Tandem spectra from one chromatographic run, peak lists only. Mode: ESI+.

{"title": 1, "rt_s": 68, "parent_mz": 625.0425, "ions": [[622.0293, 1000], [623.0314, 197], [540.0076, 112], [477.9900, 49], [558.0167, 33], [475.9940, 28], [393.9729, 24], [455.9874, 23]]}

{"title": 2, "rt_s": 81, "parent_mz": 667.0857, "ions": [[622.0288, 1000], [623.0312, 191], [540.0063, 118], [477.9905, 31], [558.0097, 28], [624.0320, 26], [475.9929, 22]]}

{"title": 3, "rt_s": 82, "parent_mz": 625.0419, "ions": [[622.0287, 1000], [623.0320, 201], [540.0069, 115], [477.9896, 42], [558.0179, 39], [475.9934, 29], [393.9698, 21]]}

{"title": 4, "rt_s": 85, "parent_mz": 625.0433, "ions": [[622.0284, 1000], [623.0312, 192], [540.0059, 106], [477.9891, 38], [558.0161, 37], [475.9944, 25], [393.9717, 21]]}

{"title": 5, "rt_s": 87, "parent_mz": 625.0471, "ions": [[622.0289, 1000], [623.0320, 188], [540.0062, 107], [477.9880, 36], [558.0170, 30], [475.9949, 22], [393.9714, 21]]}

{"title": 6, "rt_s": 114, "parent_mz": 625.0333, "ions": [[622.0286, 1000], [623.0316, 187], [540.0057, 117], [477.9881, 47], [558.0168, 36], [393.9708, 28], [475.9952, 25], [455.9863, 23]]}

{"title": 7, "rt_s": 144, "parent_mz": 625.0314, "ions": [[622.0290, 1000], [623.0319, 191], [540.0065, 119], [477.9900, 49], [558.0178, 36], [475.9946, 31], [393.9716, 27], [455.9871, 25]]}

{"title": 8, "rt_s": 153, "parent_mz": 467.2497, "ions": [[467.2517, 1000], [362.2068, 132], [318.2184, 121], [423.2625, 78], [381.2538, 67], [191.1160, 67], [425.2443, 53], [320.1952, 46], [380.2242, 42], [379.2731, 41], [252.1724, 40], [128.1113, 38], [110.0932, 37], [405.2515, 35]]}

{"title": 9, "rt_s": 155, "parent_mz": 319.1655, "ions": [[319.1654, 1000], [219.1129, 536], [119.0602, 175], [220.1172, 88], [174.0545, 28]]}

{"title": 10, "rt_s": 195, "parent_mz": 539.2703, "ions": [[539.2659, 1000], [481.2645, 208], [482.2571, 52], [394.1514, 40], [129.1004, 37]]}

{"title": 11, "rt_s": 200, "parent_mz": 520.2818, "ions": [[206.1174, 1000], [425.2439, 354], [520.2830, 313], [277.1895, 157], [426.2469, 125], [112.1118, 122], [220.1336, 108], [207.1192, 69], [208.1175, 55], [149.0600, 49], [278.1895, 39], [116.0716, 37], [107.0422, 36]]}

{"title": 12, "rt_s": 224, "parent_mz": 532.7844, "ions": [[517.3958, 1000], [446.3320, 459], [518.4020, 457], [463.3502, 344], [237.1188, 331], [428.3169, 306], [429.3205, 297], [150.0903, 251], [86.0978, 249], [445.3417, 219], [151.0925, 215], [265.1233, 205], [447.3379, 205], [184.0750, 176], [120.0788, 148], [371.1884, 137], [286.0724, 135], [464.3661, 135], [530.3062, 135]]}

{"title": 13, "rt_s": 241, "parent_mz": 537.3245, "ions": [[519.4159, 1000], [394.3112, 517], [520.4246, 462], [501.4039, 405], [412.3255, 374], [537.3289, 356], [518.4317, 255], [448.3462, 245], [429.3477, 206], [430.3351, 206], [447.3635, 184], [465.3727, 183], [411.3390, 154], [521.4234, 129], [483.3985, 126], [395.3156, 112], [449.3455, 105], [72.0802, 102], [466.3787, 101], [502.4137, 92], [293.2253, 87], [319.2548, 78]]}

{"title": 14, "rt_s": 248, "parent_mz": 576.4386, "ions": [[576.4339, 1000], [436.2218, 198], [311.1395, 149], [558.4279, 146], [452.2245, 103], [446.3317, 90], [559.4350, 68], [148.0785, 65], [437.2219, 62], [120.0799, 58], [166.0880, 53], [453.2279, 53]]}

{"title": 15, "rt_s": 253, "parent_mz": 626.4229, "ions": [[623.0319, 1000], [624.0336, 268], [541.0110, 104], [478.9881, 51], [559.0163, 31], [394.9713, 29], [626.4313, 28], [476.9942, 28], [456.9963, 28], [622.0388, 26], [540.0057, 26], [542.0085, 25], [393.9716, 25], [477.9915, 23], [467.2377, 22], [331.9555, 20]]}

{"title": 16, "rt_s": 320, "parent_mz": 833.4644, "ions": [[833.4652, 1000]]}

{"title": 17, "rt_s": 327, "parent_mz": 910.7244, "ions": [[910.7245, 1000], [413.2820, 34]]}

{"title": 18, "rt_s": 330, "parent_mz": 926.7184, "ions": [[926.7183, 1000], [909.7128, 9], [908.7073, 7]]}

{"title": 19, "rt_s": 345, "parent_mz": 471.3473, "ions": [[427.2158, 1000], [445.2261, 936], [433.2309, 784], [446.2291, 321], [411.2506, 168], [428.2192, 142], [434.2375, 97], [412.2560, 85], [463.2418, 77], [121.1000, 62], [429.2234, 57], [119.0841, 57], [429.2610, 52], [413.2618, 50], [464.2386, 48]]}

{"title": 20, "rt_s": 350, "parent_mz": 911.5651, "ions": [[437.1943, 1000], [438.1978, 283], [439.1997, 35], [909.7061, 25]]}

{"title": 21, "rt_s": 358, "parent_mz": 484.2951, "ions": [[430.8291, 1000], [409.8339, 809]]}

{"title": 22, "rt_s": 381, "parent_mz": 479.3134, "ions": [[479.3147, 1000], [405.1656, 88], [325.2172, 38], [369.1442, 38]]}

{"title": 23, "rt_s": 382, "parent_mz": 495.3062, "ions": [[495.3078, 1000], [184.0718, 56], [492.3011, 22], [439.3641, 19], [451.3142, 17], [313.2720, 15], [163.1478, 14]]}

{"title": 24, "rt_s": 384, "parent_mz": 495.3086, "ions": [[495.3101, 1000], [184.0726, 756], [493.2894, 183], [313.2766, 70], [439.3651, 36], [86.0970, 34]]}

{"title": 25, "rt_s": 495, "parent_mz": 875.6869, "ions": [[449.3395, 1000], [467.3497, 567], [450.3426, 336], [468.3537, 206], [451.3487, 57], [469.3556, 29]]}

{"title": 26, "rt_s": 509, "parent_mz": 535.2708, "ions": [[535.2718, 1000], [435.2504, 96], [507.2792, 73], [285.0094, 50]]}

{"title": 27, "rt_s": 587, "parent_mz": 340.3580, "ions": [[340.3585, 1000], [88.0749, 126], [102.0907, 90], [116.1079, 57], [125.0942, 52]]}

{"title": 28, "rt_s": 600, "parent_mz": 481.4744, "ions": [[282.2783, 1000], [226.2169, 747], [283.2847, 173], [227.2203, 134], [281.2941, 95], [225.2352, 78], [299.3021, 67], [243.2452, 55], [254.2491, 54], [310.3165, 53], [82.9448, 42]]}

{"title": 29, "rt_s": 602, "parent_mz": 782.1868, "ions": [[782.1893, 1000], [356.0686, 88], [360.0316, 46], [358.0712, 43]]}

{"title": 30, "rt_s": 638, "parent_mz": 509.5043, "ions": [[254.2484, 1000], [282.2794, 923], [226.2151, 188], [271.2744, 160], [255.2505, 153], [299.3041, 144], [310.3123, 141], [283.2826, 117], [253.2631, 104], [281.2956, 102], [272.2744, 49], [225.2340, 43], [509.5094, 40], [300.3077, 39], [311.3193, 31], [227.2231, 26], [284.2853, 26], [309.3294, 26], [243.2428, 23], [312.3258, 23], [256.2532, 22], [336.8130, 20]]}

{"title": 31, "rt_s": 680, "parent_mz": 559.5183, "ions": [[559.5183, 1000], [557.4396, 30]]}

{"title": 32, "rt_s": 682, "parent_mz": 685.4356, "ions": [[685.4355, 1000], [559.5208, 10]]}

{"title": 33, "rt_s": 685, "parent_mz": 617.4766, "ions": [[559.5178, 1000], [560.5212, 349], [540.0042, 205], [558.0154, 101], [561.5255, 97], [477.9917, 82], [455.9923, 78], [393.9700, 48], [475.9985, 44], [457.9809, 31], [413.9771, 29], [351.9577, 29], [615.5799, 26], [415.9742, 24]]}

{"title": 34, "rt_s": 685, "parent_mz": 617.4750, "ions": [[559.5188, 1000], [560.5223, 364], [540.0039, 264], [477.9922, 116], [393.9688, 89], [558.0175, 86], [561.5200, 70], [475.9965, 45], [287.9496, 45], [455.9844, 43], [615.5791, 43], [413.9795, 41], [415.9794, 40], [331.9493, 35], [351.9537, 32], [80.9472, 31], [269.9344, 27]]}

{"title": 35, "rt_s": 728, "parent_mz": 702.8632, "ions": [[226.9513, 1000], [158.9641, 199], [362.9268, 163], [90.9758, 88], [430.9152, 65], [294.9362, 49], [227.9539, 32]]}

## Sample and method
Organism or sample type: Mus musculus
Acquired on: maXis
Genotype: ChAT-Cre
Method: C18 UHPLC maXis positive
Treatment: DREADD stimulation
Material: fecal pellet
Extract: 50% methanol
Time: post-injection day 9
Latitude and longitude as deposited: 34.15 N, 118.14 W
Study: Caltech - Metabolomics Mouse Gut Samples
